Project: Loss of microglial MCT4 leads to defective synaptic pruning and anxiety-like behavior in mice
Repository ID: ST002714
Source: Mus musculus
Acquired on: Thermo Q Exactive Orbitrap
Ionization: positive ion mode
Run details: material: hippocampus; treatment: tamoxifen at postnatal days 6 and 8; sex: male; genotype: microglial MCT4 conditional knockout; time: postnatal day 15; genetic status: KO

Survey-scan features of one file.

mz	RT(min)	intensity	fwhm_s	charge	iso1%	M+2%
179.064	1.92	2.7e4	3	-	-	-
389.727	1.92	2.7e4	2	-	-	-
594.377	1.92	2.6e4	6	-	-	-
361.274	1.92	2.4e4	3	-	-	-
86.097	1.92	2.2e4	6	-	-	-
580.361	1.92	2.1e4	5	-	-	-
791.541	1.92	2.1e4	5	-	-	-
666.361	1.92	1.8e4	5	-	-	-
73.029	1.92	1.6e4	4	-	-	-
137.096	1.92	1.4e4	3	-	-	-
300.290	1.93	2.9e5	2	1	18	-
282.279	1.93	8.0e4	3	-	-	-
730.594	1.93	7.1e4	6	-	-	-
356.389	1.93	3.5e4	5	-	-	-
443.756	1.93	2.6e4	3	-	-	-
836.609	1.93	2.5e4	4	-	-	-
767.543	1.93	2.5e4	6	-	-	-
795.573	1.93	1.7e4	6	-	-	-
417.751	1.93	1.6e4	5	-	-	-
621.304	1.93	1.3e4	3	-	-	-
68.993	1.94	5.1e4	2	-	-	-
740.523	1.94	3.4e4	5	-	-	-
753.562	1.94	2.0e4	5	-	-	-
102.074	1.94	1.9e4	4	-	-	-
374.212	1.95	2.1e5	3	1	31	-
360.196	1.95	5.5e4	2	-	-	-
366.307	1.95	2.3e4	3	-	-	-
773.530	1.95	1.9e4	3	-	-	-
771.576	1.95	1.8e4	3	-	-	-
787.546	1.95	1.7e4	5	-	-	-
89.953	1.95	1.4e4	3	-	-	-
307.212	1.95	1.3e4	3	-	-	-
622.409	1.95	1.2e4	2	-	-	-
169.123	1.95	1.1e4	2	-	-	-
781.591	1.95	8.8e3	4	-	-	-
806.570	1.95	7.6e5	5	1	53	-
734.569	1.95	7.2e5	5	1	39	9
758.570	1.95	6.6e5	5	1	44	-
808.585	1.95	6.6e5	5	1	47	23
84.057	1.95	6.3e5	4	1	6	-
786.602	1.95	3.8e5	5	1	40	-
706.539	1.95	2.7e5	5	1	41	12
788.617	1.95	2.1e5	5	1	45	17
84.508	1.95	1.8e5	4	-	-	-
729.591	1.95	1.7e5	5	-	-	-
834.601	1.95	1.7e5	6	1	53	-
335.222	1.95	1.5e5	2	-	-	-
832.586	1.95	1.4e5	5	1	54	-
780.554	1.95	1.3e5	5	-	-	-
731.607	1.95	1.1e5	7	-	-	-
748.528	1.95	9.9e4	5	1	55	-
520.340	1.95	9.7e4	2	1	27	-
86.951	1.95	9.5e4	4	-	-	-
746.606	1.95	9.3e4	5	1	45	18
724.528	1.95	8.4e4	5	1	49	22
84.619	1.95	7.8e4	3	-	-	-
792.554	1.95	7.8e4	5	1	64	-
370.259	1.95	7.7e4	1	-	-	-
750.544	1.95	7.5e4	5	-	-	-
317.211	1.95	7.3e4	1	-	-	-
730.540	1.95	7.0e4	5	1	45	-
81.393	1.95	6.5e4	2	-	-	-
703.575	1.95	5.8e4	5	1	36	-
530.324	1.95	5.6e4	8	1	26	-
774.543	1.95	5.4e4	5	1	66	-
704.523	1.95	5.0e4	5	1	37	-
776.559	1.95	5.0e4	5	1	64	25
812.617	1.95	4.6e4	4	-	-	-
766.539	1.95	4.6e4	10	-	-	-
752.559	1.95	4.4e4	7	-	-	-
482.324	1.95	3.9e4	2	-	-	-
87.062	1.95	3.8e4	4	-	-	-
790.539	1.95	3.7e4	5	-	-	-
764.523	1.95	3.5e4	5	-	-	-
678.508	1.95	3.4e4	9	-	-	-
546.355	1.95	3.4e4	3	-	-	-
89.617	1.95	3.3e4	5	-	-	-
89.841	1.95	3.0e4	6	-	-	-
81.505	1.95	2.7e4	4	-	-	-
84.284	1.95	2.6e4	6	-	-	-
854.569	1.95	2.5e4	8	1	64	-
81.617	1.95	2.5e4	5	-	-	-
814.629	1.95	2.1e4	3	-	-	-
87.399	1.95	2.0e4	3	-	-	-
718.539	1.95	2.0e4	3	-	-	-
84.731	1.95	1.7e4	5	-	-	-
112.520	1.95	1.6e4	2	-	-	-
133.033	1.95	1.5e4	2	-	-	-
810.536	1.95	1.5e4	4	2	105	-
81.729	1.95	1.4e4	3	-	-	-
774.600	1.95	1.2e4	3	-	-	-
181.988	1.95	1.1e4	3	-	-	-
106.053	1.95	1.1e4	4	-	-	-
284.295	1.96	4.4e4	2	-	-	-
386.212	1.96	2.9e4	1	-	-	-
327.272	1.96	1.8e4	4	-	-	-
718.574	1.96	1.6e4	4	-	-	-
414.755	1.96	1.5e4	3	-	-	-
89.729	1.96	1.4e4	3	-	-	-
365.801	1.96	1.2e4	2	-	-	-
